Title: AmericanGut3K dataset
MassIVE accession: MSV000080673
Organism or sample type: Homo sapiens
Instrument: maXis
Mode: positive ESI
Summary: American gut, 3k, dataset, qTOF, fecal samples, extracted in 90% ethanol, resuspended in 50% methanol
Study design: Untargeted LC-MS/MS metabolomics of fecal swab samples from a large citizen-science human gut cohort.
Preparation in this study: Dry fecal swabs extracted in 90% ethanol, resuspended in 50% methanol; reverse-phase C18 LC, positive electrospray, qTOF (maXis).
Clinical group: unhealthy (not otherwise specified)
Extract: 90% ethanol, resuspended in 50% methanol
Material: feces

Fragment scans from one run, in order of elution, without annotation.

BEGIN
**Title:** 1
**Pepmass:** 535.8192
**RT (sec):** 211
#M/Z|relative abundance
89.0594|77
131.0686|9
133.0850|82
144.0776|26
149.0253|19
166.0909|10
177.1121|67
188.1037|40
193.0520|58
210.1149|46
217.1089|9
221.1402|22
232.1249|32
237.0712|18
243.1541|12
254.1415|35
276.1535|26
309.1911|13
516.3132|10
516.8048|11
519.2386|24
520.2792|9
524.8187|14
525.3294|19
527.3033|100
527.8162|36
528.3145|10
535.8163|55
END

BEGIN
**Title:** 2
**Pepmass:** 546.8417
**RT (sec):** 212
#M/Z|relative abundance
80.0533|5
87.0418|9
89.0589|96
102.0675|7
117.0902|5
131.0699|7
133.0853|100
134.0915|8
144.0767|27
166.0897|30
168.1072|8
175.0958|7
177.1104|47
178.1158|9
188.1027|23
199.1238|21
210.1170|19
221.1375|37
222.1392|5
232.1307|13
243.1518|13
252.1702|5
265.1633|12
309.1856|8
538.3243|5
538.8342|5
545.2900|40
546.8476|6
END

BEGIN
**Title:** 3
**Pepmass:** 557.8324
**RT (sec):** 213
#M/Z|relative abundance
87.0453|10
89.0589|67
131.0711|7
133.0849|73
144.0784|13
166.0914|20
177.1120|27
188.1027|39
199.1252|12
210.1146|18
232.1332|15
254.1435|23
265.1653|11
276.1562|25
277.1570|6
283.1771|8
441.2719|8
505.2833|8
546.8373|19
547.3378|9
549.3211|81
549.8226|47
550.3345|10
555.1990|18
555.3530|10
555.8542|13
556.2015|7
557.8340|100
END

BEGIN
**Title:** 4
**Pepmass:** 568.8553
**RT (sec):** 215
#M/Z|relative abundance
87.0424|13
89.0586|76
102.0668|5
107.0679|5
133.0849|100
144.0767|6
155.0959|5
166.0916|26
175.0937|8
177.1113|43
188.1007|24
199.1280|11
210.1183|25
221.1381|17
232.1319|11
243.1554|9
254.1450|7
265.1665|8
276.1551|8
283.1717|8
309.1933|7
353.2239|5
371.2284|5
397.2436|6
560.3474|9
561.3365|4
567.3005|27
568.8531|6
END

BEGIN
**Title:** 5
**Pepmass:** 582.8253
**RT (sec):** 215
#M/Z|relative abundance
89.0590|22
133.0858|28
144.0773|7
149.0249|3
166.0891|4
177.1120|11
188.1050|14
193.0478|14
194.0554|4
210.1155|10
221.1355|5
232.1296|7
237.0733|7
238.0744|3
254.1442|3
438.2467|3
563.2709|7
564.2652|4
571.3375|19
571.8370|17
572.3310|8
579.3080|9
579.8448|36
580.2961|8
580.3472|18
580.8558|12
581.3042|3
582.8256|100
END

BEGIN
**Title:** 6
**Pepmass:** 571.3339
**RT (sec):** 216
#M/Z|relative abundance
87.0428|9
89.0584|89
117.0909|8
124.0793|5
131.0686|7
133.0853|100
134.0880|10
144.0774|25
166.0913|35
175.0938|5
177.1108|51
188.1031|43
199.1256|13
210.1186|29
221.1375|20
222.1405|6
232.1292|46
243.1509|12
254.1426|23
265.1645|15
276.1580|9
298.1682|5
560.8518|5
568.2997|5
568.8470|6
569.3062|8
569.3634|5
571.3314|17
END

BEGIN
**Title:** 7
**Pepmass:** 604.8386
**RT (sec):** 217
#M/Z|relative abundance
89.0590|18
131.0678|2
133.0851|24
144.0771|8
166.0918|6
177.1115|14
188.1039|8
193.0501|3
210.1169|7
219.1215|3
221.1388|5
232.1299|6
237.0768|2
254.1436|7
276.1533|4
298.1661|2
320.1873|3
331.1746|2
552.6012|2
571.3389|3
593.3461|16
593.8439|12
594.3465|6
601.3303|8
601.8586|41
602.3625|29
602.8671|12
604.8395|100
END

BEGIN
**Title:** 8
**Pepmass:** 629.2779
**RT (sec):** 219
#M/Z|relative abundance
89.0590|1
133.0877|1
194.0540|1
239.0871|2
436.6832|1
463.2564|1
625.3510|1
625.8666|1
626.2896|3
626.3517|100
626.5391|1
626.6832|1
626.7617|1
626.8530|58
627.3550|21
629.2773|40
END

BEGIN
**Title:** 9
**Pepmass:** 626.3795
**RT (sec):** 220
#M/Z|relative abundance
80.0540|5
87.0426|9
89.0591|55
117.0908|6
124.0811|8
131.0695|5
133.0853|62
134.0884|5
144.0766|7
155.0992|10
175.0944|5
177.1119|45
199.1249|11
210.1190|5
221.1381|21
243.1510|16
245.9364|6
254.1443|6
265.1658|11
309.1942|5
615.3542|9
622.0286|8
623.0306|100
623.8731|17
624.0347|35
624.3282|5
624.3712|15
624.8663|8
END

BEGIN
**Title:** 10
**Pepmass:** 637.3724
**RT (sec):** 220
#M/Z|relative abundance
89.0593|90
117.0907|7
124.0811|6
131.0698|7
133.0858|100
144.0771|8
166.0891|25
177.1117|74
188.1050|43
193.0508|7
199.1266|10
210.1151|26
221.1341|6
231.1228|6
232.1299|25
243.1499|20
254.1441|15
265.1629|11
276.1543|8
298.1618|10
309.1885|10
320.1862|9
633.8425|15
634.3138|9
634.8373|9
634.8866|7
635.3889|8
637.3749|21
END

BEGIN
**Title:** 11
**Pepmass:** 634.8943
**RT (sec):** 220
#M/Z|relative abundance
87.0426|14
89.0588|100
102.0679|7
131.0694|7
133.0852|86
144.0780|15
175.1044|6
177.1123|77
178.1216|6
188.1043|21
199.1295|13
210.1157|14
219.1191|8
221.1399|16
232.1313|11
243.1520|13
265.1568|12
276.1570|13
283.1715|6
298.1718|6
349.1790|6
397.2548|7
415.2320|7
419.2102|7
604.3305|7
631.8562|6
633.3414|54
634.8945|21
END

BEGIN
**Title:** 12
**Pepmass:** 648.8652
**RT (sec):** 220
#M/Z|relative abundance
89.0592|17
133.0858|18
144.0771|4
149.0216|5
166.0924|11
177.1129|4
188.1031|7
193.0492|14
210.1159|3
221.1399|4
232.1300|3
237.0760|13
254.1465|5
262.1244|2
276.1543|3
298.1646|3
299.1747|3
435.2157|3
637.3713|13
637.8785|3
638.3785|4
638.8715|3
645.3680|6
645.8834|35
646.3871|34
646.8129|3
646.8873|6
648.8630|100
END

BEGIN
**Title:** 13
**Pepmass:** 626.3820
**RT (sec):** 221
#M/Z|relative abundance
87.0428|9
89.0591|33
102.0667|3
124.0800|8
131.0700|5
133.0855|58
155.1002|9
175.0956|5
177.1117|34
199.1242|12
221.1384|21
222.1440|3
243.1521|13
245.9350|3
265.1654|9
267.9435|3
287.1759|3
309.1945|3
353.2102|4
476.9997|3
541.0091|3
615.3615|3
615.8648|3
622.0336|6
623.0325|100
623.8729|5
624.0350|24
624.3712|4
END

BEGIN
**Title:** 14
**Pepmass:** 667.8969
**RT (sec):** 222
#M/Z|relative abundance
87.0429|10
89.0570|54
131.0723|7
133.0841|61
144.0751|9
149.0246|17
155.1002|11
177.1151|25
193.0483|31
210.1164|13
221.1412|14
237.0765|21
238.0819|15
276.1561|15
298.1617|10
331.1696|8
345.1479|7
439.2522|7
651.3276|13
652.3222|9
656.9097|24
657.4116|14
657.9042|8
659.3855|17
659.8823|22
665.4249|24
665.9233|20
667.9006|100
END

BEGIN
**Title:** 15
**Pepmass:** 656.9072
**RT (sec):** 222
#M/Z|relative abundance
87.0423|7
89.0590|99
124.0785|7
133.0850|100
134.0882|7
166.0844|14
175.0974|14
177.1113|55
178.1166|7
188.1039|16
210.1145|18
221.1378|30
230.1543|11
232.1293|15
243.1593|17
254.1436|20
265.1656|10
274.1757|8
276.1528|8
309.1885|8
317.7006|6
417.0742|6
645.8583|9
648.8746|14
649.4022|7
653.3723|6
655.3542|46
656.9098|12
END

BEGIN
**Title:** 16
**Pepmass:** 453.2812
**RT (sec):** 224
#M/Z|relative abundance
80.0540|27
87.0427|15
89.0583|100
91.0581|9
102.0678|39
124.0796|52
133.0851|95
144.0794|32
146.0938|13
152.0588|8
155.0971|15
157.0872|9
166.0902|37
168.1044|11
177.1116|90
188.1043|28
195.0923|12
197.1066|11
199.1258|10
210.1129|20
221.1337|20
242.1141|8
243.1523|14
251.0781|9
371.2144|8
393.2177|8
415.2566|11
439.0513|8
END

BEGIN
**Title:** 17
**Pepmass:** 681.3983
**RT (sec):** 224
#M/Z|relative abundance
87.0458|12
89.0581|81
102.0665|12
131.0682|11
133.0857|100
134.0901|12
135.1097|6
144.0748|8
155.1004|12
177.1119|41
210.1174|16
212.1113|6
221.1396|25
232.1308|13
243.1486|8
254.1444|17
276.1579|23
283.1733|11
482.2673|8
513.3041|6
611.1404|6
611.9750|6
677.8760|6
678.3681|15
678.9215|22
679.4232|17
679.8592|8
681.4058|24
END

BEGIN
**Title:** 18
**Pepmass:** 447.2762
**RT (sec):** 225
#M/Z|relative abundance
80.0545|42
87.0426|5
88.0455|7
89.0581|81
90.0602|8
91.1220|5
101.9905|5
102.0668|24
107.8746|6
111.0717|7
124.0806|33
125.0175|5
133.0859|100
134.0875|6
144.0748|10
146.0928|28
155.0975|49
164.1000|9
168.1120|7
169.0152|5
177.1116|57
178.1166|11
199.1272|11
221.1338|14
240.0559|5
265.1717|7
354.7901|5
445.2076|14
END

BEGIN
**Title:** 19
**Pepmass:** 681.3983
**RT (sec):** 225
#M/Z|relative abundance
87.0426|33
89.0592|69
91.0788|9
133.0872|100
155.1006|10
166.0909|9
177.1111|20
188.1009|26
199.1253|10
221.1358|15
232.1275|17
254.1421|31
276.1606|17
296.1923|14
298.1707|15
307.1730|10
309.1951|12
320.1638|11
331.2145|9
348.0834|10
372.2184|10
569.1509|12
610.6904|9
677.8689|15
678.8453|16
678.9247|13
679.3503|12
679.4244|13
END

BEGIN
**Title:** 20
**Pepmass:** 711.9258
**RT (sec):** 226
#M/Z|relative abundance
87.0439|24
89.0582|71
117.0886|10
133.0854|59
134.0898|25
177.1155|23
178.1212|11
199.1262|11
210.1224|15
221.1382|25
237.0718|25
310.1944|13
319.2151|11
331.1754|24
342.1876|12
367.0274|11
386.2245|12
470.2953|11
564.6248|13
634.3184|14
696.3420|11
700.9368|25
701.4379|15
703.4153|49
703.9141|38
709.4434|43
709.9545|25
711.9205|100
END

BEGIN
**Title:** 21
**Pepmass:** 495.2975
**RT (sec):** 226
#M/Z|relative abundance
89.0595|8
102.0660|2
115.0756|2
133.0848|8
144.0744|4
146.0944|1
151.0408|2
166.0930|5
177.1106|4
188.1005|2
211.1251|1
239.1528|1
243.1235|1
248.1023|2
251.0739|2
254.1417|2
259.1460|1
277.0991|2
380.2897|3
396.3260|69
397.3273|20
398.3348|4
414.3357|100
415.3408|19
416.3464|4
461.2668|2
479.2571|3
495.2983|26
END

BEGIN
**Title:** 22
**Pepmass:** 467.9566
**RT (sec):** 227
#M/Z|relative abundance
80.0540|20
87.0417|17
89.0589|69
102.0673|17
123.1226|7
124.0827|21
131.0685|9
133.0870|63
134.0898|8
144.0793|9
146.0925|12
155.0984|10
166.0952|12
177.1118|100
188.1047|10
197.1100|11
210.1196|7
215.1251|19
221.0860|8
221.1399|16
227.1057|10
235.1570|8
239.1472|9
276.1614|11
361.2710|9
371.2536|9
447.2620|8
465.2897|9
END

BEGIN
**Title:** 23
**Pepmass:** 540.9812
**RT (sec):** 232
#M/Z|relative abundance
89.0592|89
102.0674|26
124.0827|16
133.0850|100
138.0311|11
144.0765|12
146.0942|19
155.0989|27
166.0903|47
167.0935|9
177.1128|67
186.1168|11
188.1053|39
199.1232|16
210.1170|20
215.1296|21
221.1105|10
221.1379|31
222.1406|17
232.1274|46
233.1404|11
239.1483|11
243.1221|10
243.1512|13
254.1478|13
276.1593|14
393.2171|12
523.3075|15
END

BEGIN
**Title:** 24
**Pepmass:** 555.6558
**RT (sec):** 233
#M/Z|relative abundance
89.0581|37
102.0682|15
133.0844|100
155.0985|22
166.0910|36
168.1063|7
177.1143|45
188.0963|11
195.1201|11
199.1004|8
199.1206|19
207.0576|8
210.1159|24
219.1135|8
221.1208|14
221.1408|10
232.1301|9
233.0701|8
254.1405|23
265.1587|10
305.1570|8
315.8116|8
331.2047|9
342.2007|8
525.2838|13
548.3416|15
549.9763|15
555.6506|31
END

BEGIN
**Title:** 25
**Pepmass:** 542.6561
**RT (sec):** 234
#M/Z|relative abundance
80.0531|39
87.0428|42
89.0585|100
102.0664|20
111.0703|13
117.0907|15
124.0808|17
125.0583|12
133.0852|90
134.0853|18
146.0937|12
166.0896|41
167.0953|13
168.1093|13
177.1103|49
188.1024|49
199.1233|18
200.1363|12
210.1183|22
211.1240|12
221.1409|43
243.1502|17
254.1371|18
276.1533|18
342.2053|16
477.0126|11
497.2902|15
540.6241|16
END

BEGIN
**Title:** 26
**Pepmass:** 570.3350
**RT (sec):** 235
#M/Z|relative abundance
80.0518|10
87.0413|14
89.0591|100
90.0637|9
124.0817|45
133.0854|95
144.0769|45
146.0907|16
155.0993|22
166.0898|32
168.1059|30
177.1115|66
178.1161|15
188.1010|42
199.1271|27
210.1211|14
221.1363|36
232.1297|10
243.1528|11
254.1408|30
257.8200|11
276.1479|8
280.1571|9
283.1729|13
287.1745|11
287.6835|11
318.9722|9
441.2654|11
END

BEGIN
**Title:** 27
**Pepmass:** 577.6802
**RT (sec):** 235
#M/Z|relative abundance
87.0417|13
89.0579|76
102.0679|42
124.0806|23
129.0139|6
131.0685|8
133.0860|100
135.0991|7
155.0994|23
166.0937|7
177.1145|31
178.1206|7
188.1034|26
190.0983|6
195.1218|7
210.1148|19
219.1047|8
221.1046|6
221.1394|10
240.1574|7
243.1464|15
265.1671|17
276.1536|12
287.1778|7
309.1876|18
328.8401|7
525.2886|7
575.9844|11
END

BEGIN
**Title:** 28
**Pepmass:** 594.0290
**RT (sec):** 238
#M/Z|relative abundance
80.0527|11
87.0427|17
89.0586|72
90.0664|15
102.0660|24
117.0899|10
124.0787|44
131.0701|20
133.0856|100
146.0926|11
155.0982|32
164.1046|15
168.1066|13
177.1132|60
178.1141|9
186.1152|9
188.1040|14
199.1257|57
221.1381|42
222.1381|10
232.1209|13
243.1532|11
254.1413|11
265.1647|13
309.1946|9
371.2245|9
549.2033|19
592.3353|10
END

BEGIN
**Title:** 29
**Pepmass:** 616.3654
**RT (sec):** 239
#M/Z|relative abundance
80.0530|35
89.0584|85
133.0837|100
177.1121|70
180.0985|30
184.9686|25
210.1155|27
227.9252|43
243.1537|25
243.9413|37
244.9276|26
245.9384|40
246.9223|45
267.9417|43
274.9354|29
285.9539|31
289.9457|36
311.9462|29
332.9409|28
353.9526|27
393.9638|45
415.9683|25
455.9737|29
475.9991|32
477.9849|42
539.9960|32
613.3368|39
614.0211|26
END

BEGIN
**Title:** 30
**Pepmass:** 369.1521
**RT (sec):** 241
#M/Z|relative abundance
85.0643|6
88.9271|4
182.0783|4
189.0729|6
204.9694|6
209.1202|10
211.0965|5
212.9160|9
216.1235|6
219.0702|5
238.1481|4
241.1055|8
249.1107|13
251.1164|4
309.1251|10
353.1157|4
366.0128|4
367.2187|4
369.1540|100
END

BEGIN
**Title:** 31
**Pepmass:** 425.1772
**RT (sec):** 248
#M/Z|relative abundance
77.0346|6
117.0938|6
121.0689|7
126.0951|7
129.0713|6
130.0767|6
145.1004|16
163.1096|6
169.0705|5
170.9877|6
173.1179|5
175.1306|14
181.0073|6
189.1297|8
202.9608|5
207.1735|7
215.1257|6
230.1120|5
241.1364|5
296.2419|6
305.1330|16
307.1445|8
350.8638|8
356.1312|6
365.1600|19
366.2130|6
423.2300|5
425.1810|100
END

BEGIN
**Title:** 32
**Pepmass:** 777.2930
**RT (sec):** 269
#M/Z|relative abundance
133.0836|2
148.0504|2
159.0205|2
178.1172|3
193.0509|8
195.1148|2
215.0320|3
222.9773|2
238.0762|2
263.3190|2
335.6709|2
342.0689|3
343.0655|2
386.0763|3
387.0895|2
396.3363|2
429.1223|5
611.2732|2
708.3823|2
756.3320|2
757.3114|4
758.3394|2
773.2773|3
773.3412|12
774.3309|4
775.3753|3
775.4431|3
777.2957|100
END

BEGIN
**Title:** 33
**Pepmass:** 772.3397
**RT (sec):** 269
#M/Z|relative abundance
89.0585|8
119.0867|5
133.0858|15
149.0247|13
177.1109|5
193.0500|21
215.1817|5
310.1142|7
325.1275|7
341.0681|9
359.0891|12
374.7310|6
385.0887|100
419.2258|10
423.4994|5
429.1123|17
454.9231|6
473.1429|5
518.1807|6
549.7112|5
711.2243|6
727.0627|5
755.3075|22
756.3066|5
757.3171|6
768.4291|9
769.4260|6
772.3442|35
END

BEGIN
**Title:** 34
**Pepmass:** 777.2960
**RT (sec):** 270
#M/Z|relative abundance
79.0560|7
89.0580|8
133.0692|5
133.0839|5
139.0891|4
150.0319|5
161.1310|5
215.0356|6
249.0891|4
251.0822|4
256.1569|8
280.1893|4
283.1446|5
295.0033|4
351.1876|5
365.0504|5
376.2063|5
385.0949|16
386.1034|6
473.0078|4
622.0174|6
648.8627|5
672.2241|5
743.2790|4
770.4592|5
772.4650|5
775.6965|6
777.2947|100
END

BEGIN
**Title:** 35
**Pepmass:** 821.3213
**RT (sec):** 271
#M/Z|relative abundance
133.0852|3
215.9711|3
227.0128|3
277.1230|2
361.2456|2
385.0815|4
385.1130|4
386.0885|6
387.0914|4
463.2558|6
483.2632|4
496.1823|3
507.1769|4
547.2883|2
577.3697|2
579.2479|2
583.9933|2
587.7351|2
598.6756|2
676.3004|3
743.3600|4
755.4111|3
767.9828|3
800.3303|5
801.1179|3
817.3538|3
819.3961|3
821.3200|100
END

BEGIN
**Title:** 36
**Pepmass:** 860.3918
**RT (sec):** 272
#M/Z|relative abundance
89.0579|9
133.0858|21
193.0498|8
219.0642|6
235.1474|5
237.0716|6
341.0712|9
359.0701|11
377.1861|5
385.0916|100
386.0935|14
391.1798|5
429.1154|35
429.1771|8
430.1213|11
461.2191|7
467.2138|5
549.1212|5
560.3293|5
604.7771|5
611.4033|5
630.6476|6
685.2111|5
710.4031|6
716.6309|5
775.9785|6
843.3773|8
860.3865|56
END

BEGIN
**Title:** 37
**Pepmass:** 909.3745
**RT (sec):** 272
#M/Z|relative abundance
133.0831|3
134.0894|3
136.1170|3
155.0941|4
177.9385|3
193.0479|6
200.1588|3
215.0324|4
233.0638|2
295.1937|3
305.1163|3
351.1866|3
361.2780|2
385.0904|4
386.0952|12
430.1215|8
474.1408|3
483.1400|3
509.6583|4
551.3049|3
578.7209|3
603.2825|3
657.7827|3
710.1937|3
905.3398|5
905.4208|10
906.4269|6
909.3749|100
END

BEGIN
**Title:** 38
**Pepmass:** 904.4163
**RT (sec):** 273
#M/Z|relative abundance
133.0859|13
149.0251|9
173.1284|6
178.1011|4
193.0509|12
221.1089|4
341.0966|5
359.0891|5
360.0761|5
385.0894|100
386.0901|13
429.1218|28
440.9165|6
473.1472|10
479.9117|5
497.7423|6
560.8228|5
608.3698|5
618.1995|5
663.2403|5
674.3231|6
695.2172|5
701.3289|6
866.4037|5
887.3934|9
888.3766|6
901.9968|6
904.4174|25
END

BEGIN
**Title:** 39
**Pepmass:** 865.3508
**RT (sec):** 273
#M/Z|relative abundance
117.0682|5
133.0834|6
159.0832|6
174.0176|8
194.1203|8
221.1176|6
236.1292|5
281.0696|5
300.1301|5
343.1057|7
385.0880|9
386.0973|14
409.2429|10
505.2329|7
518.6312|7
541.2369|11
583.2293|5
606.1502|5
631.2400|6
633.1793|7
638.9755|5
663.2418|8
701.1301|7
844.0727|6
856.0076|7
861.4031|11
863.2710|6
865.3485|100
END

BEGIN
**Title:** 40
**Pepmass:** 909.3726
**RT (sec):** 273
#M/Z|relative abundance
145.0161|3
199.1245|5
207.1748|3
208.1213|6
233.0369|3
360.0843|3
374.9729|4
385.0912|9
429.1306|3
430.1205|6
517.1808|4
532.3285|3
608.3527|4
645.1418|4
659.1302|4
661.0062|3
685.9267|4
774.1205|3
793.3651|6
821.8825|3
832.1281|6
887.1537|7
888.9238|5
905.4243|12
906.3715|4
906.4232|4
907.5299|4
909.3737|100
END

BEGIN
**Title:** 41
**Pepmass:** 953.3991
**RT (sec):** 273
#M/Z|relative abundance
89.0563|6
169.0968|6
193.0455|14
267.2003|5
308.8740|4
341.0636|4
385.0268|4
386.0944|14
411.1310|5
421.1518|4
439.2144|6
449.1121|5
475.2895|5
517.3203|5
587.3630|5
595.3306|7
597.3592|5
618.7401|5
631.2325|5
632.6565|7
814.2941|4
848.4647|4
932.3952|4
949.4127|8
949.4515|8
949.5064|5
950.4080|7
953.3961|100
END

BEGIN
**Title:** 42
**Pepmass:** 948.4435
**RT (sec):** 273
#M/Z|relative abundance
89.0608|27
133.0834|32
159.1035|14
161.0954|13
171.0414|11
184.1186|15
193.0474|39
194.0471|12
261.0729|11
316.0202|12
340.7089|12
341.0655|12
359.0701|24
385.0917|69
386.0919|20
409.1159|11
429.1185|62
430.1208|27
455.2201|12
505.2174|12
517.1636|14
570.2491|14
599.3436|12
772.2960|15
786.9783|13
823.7822|13
945.0087|14
948.4556|100
END

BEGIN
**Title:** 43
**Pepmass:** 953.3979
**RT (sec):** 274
#M/Z|relative abundance
89.0551|8
95.0866|9
115.0738|8
121.1002|7
133.0710|7
176.0036|7
193.0471|9
201.0538|7
215.0684|13
237.0777|8
263.0859|8
309.2184|7
385.0948|34
386.0937|25
430.1271|11
445.6738|7
510.4609|9
561.4457|8
573.2993|7
659.3412|7
689.3038|7
721.2041|9
729.3043|7
788.3839|7
849.6466|7
861.3501|10
949.4598|25
953.3968|100
END

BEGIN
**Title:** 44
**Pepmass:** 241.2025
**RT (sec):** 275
#M/Z|relative abundance
81.0673|7
85.0657|7
93.0710|9
123.1162|12
124.1138|7
146.0707|5
147.1180|9
161.1346|5
168.0681|8
211.0066|5
216.0200|9
219.0648|9
223.1682|10
228.1340|10
241.2035|100
END

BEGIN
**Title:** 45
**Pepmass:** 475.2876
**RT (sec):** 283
#M/Z|relative abundance
95.0824|6
131.0141|7
205.1629|6
206.1680|7
250.1827|9
252.0102|7
266.0645|9
267.0924|9
273.0229|6
279.1652|8
295.0573|8
295.1201|6
319.1867|9
365.1622|7
385.1886|8
397.2697|10
399.1953|7
412.2633|7
412.3342|12
413.1574|6
433.0163|9
435.0781|8
437.2892|6
439.2770|6
455.2148|9
460.2544|6
466.6822|7
475.2926|100
END

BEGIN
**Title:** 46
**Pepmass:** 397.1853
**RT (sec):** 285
#M/Z|relative abundance
87.0461|14
111.1127|21
115.9568|13
131.0837|13
133.0981|20
133.9652|12
136.9675|14
142.0210|10
163.1160|13
164.9396|17
175.1156|23
177.1356|12
193.1344|17
195.1402|15
221.1582|12
277.1440|13
281.1714|13
299.2297|12
310.9267|10
334.2544|12
336.1461|10
337.2004|21
346.9965|11
382.1932|11
391.7567|13
395.1668|67
395.2143|16
397.1823|100
END

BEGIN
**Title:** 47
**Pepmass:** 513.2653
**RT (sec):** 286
#M/Z|relative abundance
89.0544|6
109.1060|4
117.0882|7
128.1144|6
133.1035|4
142.9375|5
143.0843|4
161.1257|5
173.1294|4
199.0143|4
215.1460|5
225.0321|4
227.1037|4
249.1700|4
291.1911|5
308.2419|5
332.1404|4
341.2743|6
343.9431|6
355.2712|6
388.7198|5
392.1937|4
413.1319|5
497.7320|4
511.2342|4
511.2912|6
511.3251|7
513.2679|100
END

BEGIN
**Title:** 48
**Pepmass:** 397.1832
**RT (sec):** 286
#M/Z|relative abundance
125.0233|13
126.0885|19
133.1046|32
139.0820|17
141.0990|16
151.1088|18
174.1227|17
181.1212|17
204.9706|18
215.0269|12
271.9865|11
275.1233|18
277.1704|15
279.1732|20
287.1554|13
291.9428|15
296.9362|14
301.1432|22
305.1748|17
311.9472|30
335.1515|12
337.1646|22
338.1573|13
339.1799|15
357.1090|12
395.1054|18
395.1660|100
395.2688|16
END

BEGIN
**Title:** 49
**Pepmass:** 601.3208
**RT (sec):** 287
#M/Z|relative abundance
81.0684|3
90.0620|3
115.0751|4
128.0633|3
135.1215|4
142.0798|3
170.0524|3
188.0789|4
203.0313|3
232.9220|4
235.2118|3
309.1828|3
316.1856|3
382.1482|3
407.1712|4
485.2605|3
495.7486|3
536.3371|3
538.7856|3
539.2356|5
540.0342|3
540.4130|3
577.8632|5
581.3296|4
594.3590|4
598.2873|5
599.2784|19
601.3168|100
END

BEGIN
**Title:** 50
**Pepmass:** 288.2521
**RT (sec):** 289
#M/Z|relative abundance
89.0763|4
91.0690|4
139.1556|9
144.0975|6
151.0954|5
167.1003|6
173.1312|7
178.1723|6
213.1431|4
223.0145|6
231.1282|5
242.2531|13
243.2471|8
252.9303|8
263.9009|5
270.2301|7
286.6948|6
288.2564|100
END

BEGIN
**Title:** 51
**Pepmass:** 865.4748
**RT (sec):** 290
#M/Z|relative abundance
89.0580|19
155.0778|12
169.1064|10
197.1209|9
209.1289|8
215.1301|14
255.1415|9
259.1464|9
274.1487|8
283.1461|8
293.1545|8
304.1851|10
328.2165|9
411.1956|10
461.1931|8
471.9446|8
478.3071|9
541.7898|9
557.0360|9
574.9885|13
587.0276|8
646.3546|9
744.0210|9
749.3622|12
749.4606|11
801.9330|15
861.5276|19
865.4747|100
END
